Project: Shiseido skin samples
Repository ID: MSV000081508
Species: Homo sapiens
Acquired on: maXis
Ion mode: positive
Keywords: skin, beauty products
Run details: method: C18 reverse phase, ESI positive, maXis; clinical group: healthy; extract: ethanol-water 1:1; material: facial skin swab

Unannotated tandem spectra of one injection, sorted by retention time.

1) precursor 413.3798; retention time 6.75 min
99.9795|162; 129.1250|213; 165.1635|171; 170.1532|520; 171.0813|204;
213.1938|194; 214.1921|227; 226.2155|999; 227.2227|278; 241.1077|250;
241.2220|187; 269.2643|328; 270.2409|213; 270.2664|266; 279.0428|160;
283.2681|240; 287.2700|338; 293.1835|608; 293.2133|275; 294.1789|153;
295.2684|190; 311.2000|340; 312.1959|194; 319.1059|164; 329.1974|842;
330.2107|143; 332.7857|141; 347.2285|204; 351.2490|141; 371.3615|190;
377.9724|190; 386.2326|176; 393.1330|194; 395.1897|368; 395.3763|245;
411.3979|157

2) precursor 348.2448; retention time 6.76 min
95.0824|56; 112.0286|177; 121.0983|73; 149.0110|103; 149.1325|56;
167.0215|96; 191.0210|61; 199.1679|61; 219.2051|71; 219.2206|76;
223.0524|177; 227.2261|94; 229.8006|78; 237.2220|363; 238.2287|89;
244.1274|64; 247.1748|92; 255.2482|151; 271.0961|63; 293.1234|65;
293.1818|353; 294.1822|60; 305.1534|97; 311.1921|426; 311.2600|71;
312.1961|73; 312.3142|62; 329.1970|345; 329.2705|235; 330.2036|57;
330.2783|106; 331.2150|54; 331.2622|54; 331.3128|91; 339.2471|88;
348.2421|999

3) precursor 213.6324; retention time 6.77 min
109.1311|191; 112.9885|70; 113.9825|245; 121.1123|162; 131.0037|363;
137.1305|156; 149.0135|999; 164.9773|248; 165.9841|256; 167.0233|657;
168.0863|73; 185.1113|318; 187.9992|43; 193.1178|533; 194.0997|78;
196.1128|326; 202.1696|248; 202.2405|137; 205.9925|178

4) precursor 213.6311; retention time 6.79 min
95.0833|276; 113.9860|379; 130.9981|385; 131.9819|132; 149.0114|999;
150.0103|632; 166.9840|431; 167.0211|614; 193.1162|568; 211.1491|913

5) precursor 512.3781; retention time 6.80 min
89.0639|485; 109.0958|657; 133.0955|664; 135.1167|557; 149.0820|649;
174.0734|856; 177.0981|621; 183.1027|664; 185.0669|485; 219.0563|442;
239.1580|485; 271.9206|778; 283.2703|607; 287.1425|457; 306.1471|649;
309.2948|521; 322.1280|578; 344.2423|607; 349.2744|571; 359.7129|642;
371.2867|585; 376.8824|628; 411.8238|435; 433.2845|521; 468.2049|435;
469.7213|642; 471.2971|514; 473.0240|449; 473.9592|692; 474.9509|528;
489.2785|657; 493.2754|991; 507.5021|999; 510.3054|728

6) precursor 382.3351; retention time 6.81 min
124.1393|237; 175.1097|98; 181.0968|126; 195.1173|221; 196.1250|85;
200.0384|126; 225.2121|72; 236.1493|154; 237.1212|26; 251.1788|198;
283.2944|101; 288.2374|95; 308.9113|145; 318.1502|90; 335.0020|88;
336.3292|167; 337.3333|162; 339.6758|167; 341.2231|96; 347.2084|105;
363.3056|448; 364.3162|114; 365.8942|132; 368.8867|142; 382.3327|999

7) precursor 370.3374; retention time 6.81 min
99.1123|94; 106.0864|429; 106.1163|123; 116.0668|75; 141.1324|69;
162.0772|30; 202.9493|58; 224.2054|64; 247.2469|51; 254.2410|60;
263.0782|43; 284.2635|69; 287.8329|62; 298.0922|83; 298.8356|22;
309.2763|128; 316.2942|58; 317.2539|47; 324.3094|46; 326.2381|57;
336.7458|53; 344.2453|62; 345.2543|130; 346.2498|58; 351.8624|70;
362.3918|119; 370.3325|999

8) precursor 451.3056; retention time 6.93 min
157.1114|35; 180.0763|25; 191.0186|31; 255.2335|147; 256.2244|111;
269.2468|67; 276.0792|20; 281.1417|41; 293.8905|31; 300.8368|62;
309.1710|25; 316.2675|68; 341.3159|49; 387.3353|46; 397.2978|12;
397.3263|41; 415.3176|79; 415.3355|84; 415.8701|49; 419.3271|60;
431.3051|11; 433.3284|36; 435.4771|43; 449.3366|35; 451.3030|999

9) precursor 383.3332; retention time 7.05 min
93.0700|139; 121.0988|109; 123.1116|124; 149.0927|139; 152.0542|179;
153.0684|123; 155.0732|135; 159.1178|133; 160.1202|170; 171.1131|118;
173.1309|127; 187.1501|44; 189.1248|126; 197.1195|224; 211.1501|126;
213.1741|106; 225.1656|150; 227.1796|116; 231.1668|113; 232.2141|115;
237.1622|92; 239.1694|26; 241.1933|123; 253.2007|118; 267.2112|120;
269.2281|110; 270.1880|70; 280.8200|86; 285.2633|124; 286.2626|98;
289.1695|130; 363.2977|107; 365.3120|440; 366.3232|365; 383.3321|999

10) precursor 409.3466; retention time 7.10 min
111.1173|446; 133.0887|526; 141.9092|122; 254.2464|391; 299.1569|439;
308.2962|716; 309.3633|567; 313.2011|230; 331.2115|290; 333.0814|540;
335.1629|533; 337.3213|256; 350.8929|459; 362.3381|999; 381.3607|439;
384.9728|243; 389.2171|196

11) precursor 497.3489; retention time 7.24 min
89.0594|96; 97.1037|88; 177.1125|168; 211.0932|26; 226.9480|101;
239.0957|91; 242.1366|82; 248.2376|56; 251.1464|67; 283.1762|115;
297.2778|62; 311.2604|67; 311.3039|135; 312.3205|105; 324.1869|28;
357.2281|74; 359.1262|74; 419.2937|50; 423.3991|53; 428.2737|84;
450.8188|103; 476.2959|107; 477.2114|50; 479.3925|80; 480.3869|81;
494.2968|61; 494.3555|142; 495.2913|88; 495.3697|119; 497.3453|999

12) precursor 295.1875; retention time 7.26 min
90.9755|48; 111.1198|70; 163.0287|109; 171.0358|87; 175.0311|93;
176.0692|999; 201.0443|58; 207.0508|103; 219.0524|92; 237.0636|145;
237.0921|63; 251.0668|103; 263.0780|468; 277.2517|98; 281.0914|63;
283.2644|416; 295.1871|813

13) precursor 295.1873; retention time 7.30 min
90.9753|25; 101.0563|68; 132.0451|106; 154.0575|45; 163.0279|11;
167.0621|51; 175.0287|48; 176.0700|229; 189.0494|53; 193.0424|45;
207.0531|112; 219.0539|58; 237.0712|66; 247.9659|47; 263.0816|131;
264.0781|58; 265.1581|25; 273.1701|54; 283.2616|174; 295.1863|999

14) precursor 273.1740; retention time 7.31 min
132.0442|102; 154.0592|913; 201.0358|83; 207.0547|100; 219.0546|92;
221.0677|57; 237.0734|92; 249.9062|69; 263.0808|149; 271.2307|72;
273.1763|999

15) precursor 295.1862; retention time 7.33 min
90.9810|330; 121.1019|177; 145.0530|284; 167.0647|342; 175.0254|75;
176.0704|999; 183.1006|209; 195.1696|110; 201.0396|191; 205.1548|156;
207.0679|55; 209.0552|388; 219.0540|484; 219.0784|229; 237.0729|191;
263.0911|182; 279.2664|200; 283.2662|171; 285.1130|174; 291.1051|165;
293.2296|159; 295.1899|903

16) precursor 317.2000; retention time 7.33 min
154.0591|96; 176.0279|61; 189.0762|111; 197.1768|61; 219.0518|65;
234.0838|157; 256.0541|27; 283.2303|94; 283.2589|187; 293.1799|37;
307.1067|87; 315.1839|61; 317.1981|999

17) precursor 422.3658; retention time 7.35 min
95.0897|71; 112.1100|190; 153.1255|85; 177.1242|83; 229.1891|102;
244.0150|107; 269.2519|90; 280.9084|86; 282.2803|88; 294.2781|73;
294.8449|108; 316.1468|103; 331.1693|118; 348.2186|127; 376.3575|477;
377.2202|48; 378.3806|41; 384.9509|66; 386.8452|133; 390.4193|55;
404.3489|49; 404.8095|80; 405.3489|66; 418.3482|47; 420.2205|65;
420.3425|999; 420.3868|152; 422.3683|659

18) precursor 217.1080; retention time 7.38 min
135.8290|11; 149.0096|109; 192.9790|58; 207.1277|19; 217.1042|999

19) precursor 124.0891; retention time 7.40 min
105.9351|109; 124.0877|999

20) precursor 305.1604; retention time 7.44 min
113.1398|103; 115.0719|60; 213.2299|68; 303.2281|55; 305.1573|999

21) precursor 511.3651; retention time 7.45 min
119.0900|34; 129.0539|37; 135.1074|38; 161.1228|23; 169.1932|39;
215.0651|29; 251.1475|33; 252.8755|27; 301.2692|34; 302.2783|51;
311.2888|27; 319.2860|41; 333.1901|31; 335.2261|41; 338.2858|32;
394.2076|33; 416.2163|30; 435.1947|33; 447.2284|45; 466.5508|45;
481.2947|32; 491.3499|34; 493.4099|68; 495.4131|24; 499.0047|31;
505.3434|25; 506.4079|27; 508.3532|32; 508.3916|26; 509.3521|52;
509.3719|47; 511.3613|999

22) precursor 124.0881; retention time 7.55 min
97.5321|109; 124.0878|999

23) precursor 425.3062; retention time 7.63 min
123.1164|34; 137.1346|25; 173.8947|10; 181.1932|17; 207.0257|20;
257.2249|24; 269.1865|23; 284.2975|44; 311.3031|21; 318.0363|20;
332.2524|19; 362.2139|22; 367.3694|20; 378.3698|187; 379.3750|45;
385.2072|15; 391.2727|8; 406.3705|11; 425.3041|999

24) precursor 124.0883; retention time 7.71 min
96.0525|137; 124.0867|999

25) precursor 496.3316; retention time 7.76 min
89.0623|213; 177.1106|97; 188.0997|165; 204.0551|197; 206.0653|150;
213.1071|155; 221.1368|138; 265.1662|97; 277.0944|143; 283.2640|290;
286.2004|205; 288.1885|108; 291.1786|115; 311.2922|195; 322.2529|133;
366.2595|150; 393.3437|88; 397.2499|88; 431.0698|98; 476.3034|128;
479.3422|137; 481.2513|100; 493.3250|93; 494.2560|122; 494.2954|100;
494.3593|107; 496.3319|999

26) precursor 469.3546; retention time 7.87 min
82.9458|21; 169.1605|24; 171.0114|17; 185.0758|22; 201.0765|20;
225.8994|15; 226.2194|287; 227.1926|15; 227.2206|24; 244.2084|11;
259.2396|31; 269.2628|118; 270.2383|39; 271.2430|26; 287.2760|40;
288.2671|43; 336.1516|13; 359.2127|21; 380.3539|22; 387.3595|17;
400.2964|20; 407.3323|12; 435.3223|27; 442.7452|13; 451.4301|29;
453.4402|17; 467.3184|31; 467.3447|18; 469.3511|999

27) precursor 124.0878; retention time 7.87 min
123.0856|111; 124.0322|69; 124.0882|999

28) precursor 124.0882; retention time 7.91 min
123.0915|163; 123.1123|85; 124.0871|999

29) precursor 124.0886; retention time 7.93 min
123.9657|57; 124.0428|113; 124.0865|999

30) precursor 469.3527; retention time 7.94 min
118.9409|27; 139.0678|108; 180.9107|126; 210.1186|173; 215.1253|85;
284.8148|105; 298.8164|111; 319.2940|99; 336.2933|103; 370.6778|39;
377.2141|102; 377.7564|108; 379.0812|102; 403.7383|105; 422.8188|100;
424.7303|111; 439.8036|74; 448.2865|173; 453.3273|94; 469.3496|999

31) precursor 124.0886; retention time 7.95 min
123.0151|55; 123.0913|76; 124.0364|151; 124.0867|999

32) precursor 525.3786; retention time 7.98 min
133.0850|27; 183.1140|19; 263.2560|14; 272.8843|14; 279.2434|12;
280.9089|18; 282.1655|14; 288.3098|14; 298.3396|19; 311.2885|20;
340.2903|15; 342.7755|12; 347.2001|16; 353.9346|11; 391.3331|13;
445.3520|12; 452.7567|20; 469.7072|9; 483.6874|9; 483.7180|7;
499.0219|6; 509.3839|10; 509.4106|13; 517.4973|6; 522.4097|7;
523.3585|15; 525.3792|999

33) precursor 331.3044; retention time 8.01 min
117.0707|198; 162.9069|281; 200.9765|127; 269.1187|56; 278.8979|166;
302.8218|105; 309.8749|181; 312.2941|222; 313.2080|117; 331.3001|999

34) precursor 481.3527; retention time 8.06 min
125.1355|26; 141.1652|30; 191.1096|25; 225.2543|23; 235.1746|32;
262.1445|17; 311.2906|76; 312.2884|24; 359.3218|21; 366.8630|21;
415.2839|26; 461.3740|11; 475.8842|11; 476.3420|8; 478.3207|13;
481.3518|999

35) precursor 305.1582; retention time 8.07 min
163.9054|17; 245.8839|54; 262.9116|26; 265.8865|40; 279.9064|43;
285.2832|29; 286.2784|32; 286.9644|38; 287.1943|32; 303.1755|30;
303.2867|41; 305.1574|999

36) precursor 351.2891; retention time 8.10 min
119.0830|179; 185.0975|187; 195.0986|131; 278.8944|137; 313.0274|50;
313.2944|223; 331.3024|137; 331.8255|137; 349.1864|985; 349.3110|335;
351.2934|999

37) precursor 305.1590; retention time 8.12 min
80.9437|52; 211.8920|35; 238.9056|29; 244.2317|58; 263.9043|90;
280.9315|60; 285.2843|56; 305.1584|999

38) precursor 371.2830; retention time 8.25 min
85.0983|187; 184.8870|162; 254.2464|218; 291.0881|119; 311.2938|686;
312.2857|107; 313.7545|82; 316.8122|160; 342.1855|44; 369.2556|182;
369.3010|124; 371.2776|999

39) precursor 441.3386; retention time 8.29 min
393.3258|87; 409.3098|114; 425.3803|150; 439.2400|173; 439.3376|999;
439.5124|79; 439.6754|44; 441.3358|822

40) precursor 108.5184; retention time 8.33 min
89.0085|999; 98.0696|240
